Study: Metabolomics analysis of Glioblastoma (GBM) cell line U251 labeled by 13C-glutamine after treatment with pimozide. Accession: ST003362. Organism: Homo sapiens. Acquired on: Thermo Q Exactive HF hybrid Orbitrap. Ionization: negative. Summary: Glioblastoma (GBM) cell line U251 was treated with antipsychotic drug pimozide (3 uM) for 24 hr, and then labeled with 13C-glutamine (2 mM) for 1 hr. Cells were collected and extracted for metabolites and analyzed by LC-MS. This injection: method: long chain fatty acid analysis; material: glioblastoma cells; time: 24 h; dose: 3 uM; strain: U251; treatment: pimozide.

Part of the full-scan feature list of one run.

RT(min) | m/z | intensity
12.85 | 251.202 | 2.6e7
12.85 | 255.215 | 9.3e5
12.85 | 559.305 | 6.7e5
12.88 | 692.454 | 7.6e5
12.89 | 271.228 | 8.4e6
12.91 | 582.378 | 8.1e5
12.94 | 297.244 | 1.3e6
12.98 | 692.454 | 6.9e5
13.02 | 321.244 | 1.9e6
13.03 | 307.195 | 1.7e6
13.03 | 227.202 | 1.3e6
13.05 | 370.297 | 2.6e6
13.05 | 575.319 | 1.8e6
13.05 | 384.312 | 1.5e6
13.06 | 574.316 | 5.7e6
13.07 | 620.395 | 1.2e6
13.07 | 634.411 | 6.5e5
13.11 | 372.276 | 1.4e6
13.12 | 386.292 | 9.9e5
13.15 | 421.227 | 2.7e6
13.15 | 337.206 | 1.4e6
13.15 | 494.289 | 1.0e6
13.15 | 535.304 | 1.7e6
13.15 | 295.189 | 7.2e5
13.15 | 309.205 | 1.1e6
13.15 | 297.244 | 8.6e5
13.15 | 461.291 | 7.6e5
13.16 | 545.287 | 7.0e5
13.16 | 568.306 | 6.0e5
13.16 | 227.202 | 4.0e7
13.16 | 455.411 | 8.7e5
13.16 | 447.276 | 8.3e5
13.16 | 231.215 | 8.3e5
13.16 | 547.305 | 7.2e5
13.16 | 556.305 | 1.2e6
13.16 | 694.432 | 1.2e6
13.16 | 708.448 | 8.0e5
13.19 | 634.410 | 1.1e6
13.20 | 585.342 | 9.5e5
13.20 | 649.337 | 1.7e7
13.20 | 620.395 | 1.7e6
13.20 | 333.205 | 6.5e5
13.20 | 251.202 | 5.9e7
13.21 | 503.411 | 1.3e6
13.21 | 297.207 | 7.1e5
13.21 | 319.189 | 8.9e5
13.21 | 550.315 | 2.2e6
13.23 | 321.244 | 1.3e6
13.25 | 423.276 | 1.5e6
13.25 | 437.291 | 1.2e6
13.25 | 299.259 | 2.2e6
13.27 | 718.469 | 8.5e5
13.27 | 338.270 | 7.9e5
13.28 | 255.176 | 2.1e7
13.34 | 301.218 | 2.5e6
13.36 | 507.269 | 1.1e6
13.36 | 553.274 | 9.9e5
13.36 | 234.011 | 6.6e5
13.38 | 187.098 | 6.0e5
13.40 | 347.259 | 7.5e5
13.40 | 297.244 | 1.3e6
13.40 | 339.200 | 7.8e6
13.41 | 255.176 | 9.7e6
13.42 | 625.338 | 2.2e6
13.45 | 413.291 | 7.7e5
13.45 | 399.276 | 8.7e5
13.47 | 720.448 | 1.4e6
13.47 | 734.463 | 7.4e5
13.47 | 277.217 | 3.1e6
13.47 | 339.290 | 8.7e5
13.51 | 297.244 | 1.9e6
13.52 | 375.276 | 2.9e6
13.52 | 389.291 | 2.4e6
13.58 | 449.294 | 6.8e5
13.60 | 646.411 | 1.4e6
13.60 | 660.426 | 8.1e5
13.63 | 277.217 | 5.8e6
13.63 | 610.411 | 1.5e6
13.63 | 596.394 | 2.8e6
13.64 | 433.335 | 1.1e6
13.66 | 265.217 | 2.2e6
13.66 | 323.259 | 8.2e5
13.67 | 622.410 | 8.0e5
13.67 | 452.323 | 6.0e5
13.68 | 529.280 | 1.3e6
13.68 | 543.296 | 1.0e6
13.68 | 257.231 | 9.9e5
13.68 | 335.221 | 9.6e5
13.68 | 253.217 | 3.2e7
13.68 | 435.333 | 2.7e7
13.68 | 449.349 | 2.3e7
13.68 | 643.553 | 5.3e6
13.68 | 425.304 | 3.4e6
13.68 | 432.334 | 3.4e6
13.68 | 299.223 | 7.2e5
13.68 | 321.205 | 7.8e5
13.73 | 381.232 | 1.6e6
13.73 | 389.291 | 9.7e6
13.73 | 375.276 | 8.5e6
13.73 | 365.247 | 8.6e5
13.73 | 372.276 | 6.6e5
13.78 | 241.218 | 2.5e6
13.81 | 433.318 | 2.8e6
13.81 | 447.333 | 1.9e6
13.87 | 253.218 | 1.4e7
13.87 | 520.305 | 2.2e6
13.87 | 534.356 | 1.2e6
13.87 | 511.304 | 1.0e6
13.89 | 433.318 | 4.9e6
13.89 | 447.333 | 3.3e6
13.92 | 395.244 | 7.6e5
13.93 | 622.411 | 5.4e6
13.93 | 636.426 | 2.8e6
13.94 | 299.259 | 1.6e6
13.94 | 697.359 | 9.6e5
13.98 | 582.415 | 1.1e6
13.98 | 491.375 | 6.4e5
13.98 | 241.218 | 8.0e6
14.01 | 255.233 | 6.8e5
14.03 | 297.244 | 1.0e6
14.03 | 277.217 | 6.0e5
14.03 | 401.291 | 5.0e6
14.03 | 415.307 | 3.6e6
14.03 | 390.269 | 9.3e5
14.04 | 497.289 | 1.5e6
14.06 | 478.294 | 1.7e6
14.06 | 493.350 | 1.0e6
14.07 | 492.346 | 3.6e6
14.08 | 327.233 | 1.8e7
14.10 | 580.399 | 1.1e6
14.12 | 458.350 | 6.0e5
14.12 | 475.365 | 3.9e6
14.12 | 461.349 | 5.6e6
14.12 | 253.218 | 2.5e6
14.12 | 508.305 | 1.1e6
14.13 | 672.426 | 7.4e5
14.15 | 653.303 | 6.2e5
14.16 | 372.312 | 1.3e6
14.16 | 386.328 | 7.1e5
14.18 | 425.291 | 1.6e6
14.18 | 439.307 | 1.2e6
14.20 | 303.233 | 3.8e7
14.20 | 371.221 | 9.0e5
14.21 | 659.527 | 1.7e6
14.21 | 401.291 | 1.7e7
14.21 | 415.307 | 1.5e7
14.21 | 391.263 | 1.8e6
14.21 | 398.292 | 1.5e6
14.21 | 561.321 | 8.6e5
14.21 | 635.527 | 6.5e5
14.25 | 279.233 | 8.6e6
14.25 | 321.211 | 2.2e6
14.26 | 570.321 | 6.6e5
14.30 | 651.353 | 7.5e5
14.31 | 459.333 | 6.6e5
14.32 | 349.275 | 6.4e5
14.38 | 291.233 | 9.8e5
14.39 | 303.233 | 3.2e6
14.41 | 451.307 | 2.0e6
14.41 | 465.323 | 1.4e6
14.41 | 325.275 | 8.4e5
14.42 | 648.426 | 1.3e6
14.42 | 662.442 | 7.2e5
14.43 | 559.474 | 1.2e6
14.44 | 279.233 | 5.0e7
14.44 | 347.221 | 1.1e6
14.44 | 325.239 | 1.1e6
14.44 | 361.237 | 8.6e5
14.45 | 268.236 | 8.7e5
14.46 | 267.233 | 4.6e6
14.47 | 375.312 | 9.4e5
14.50 | 329.249 | 7.3e6
14.51 | 299.260 | 1.1e6
14.52 | 427.323 | 1.0e6
14.57 | 305.249 | 1.1e6
14.58 | 433.334 | 6.6e5
14.58 | 279.233 | 4.9e6
14.64 | 784.997 | 7.9e6
14.64 | 799.012 | 2.1e6
14.64 | 267.233 | 1.0e6
14.66 | 242.176 | 2.5e6
14.68 | 239.060 | 7.4e6
14.68 | 223.029 | 1.7e6
14.68 | 240.060 | 1.4e6
14.68 | 507.122 | 9.6e5
14.68 | 241.056 | 7.7e5
14.71 | 359.281 | 2.3e6
14.71 | 373.297 | 3.0e6
14.73 | 569.516 | 2.1e6
14.73 | 349.252 | 6.7e5
14.75 | 441.323 | 6.6e5
14.75 | 637.543 | 6.5e5
14.76 | 305.249 | 4.5e6
14.76 | 255.233 | 2.2e8
14.76 | 511.473 | 2.0e7
14.76 | 301.239 | 7.6e6
14.76 | 355.159 | 5.8e6
14.76 | 337.236 | 3.7e6
14.76 | 323.221 | 2.3e6
14.76 | 504.309 | 1.4e6
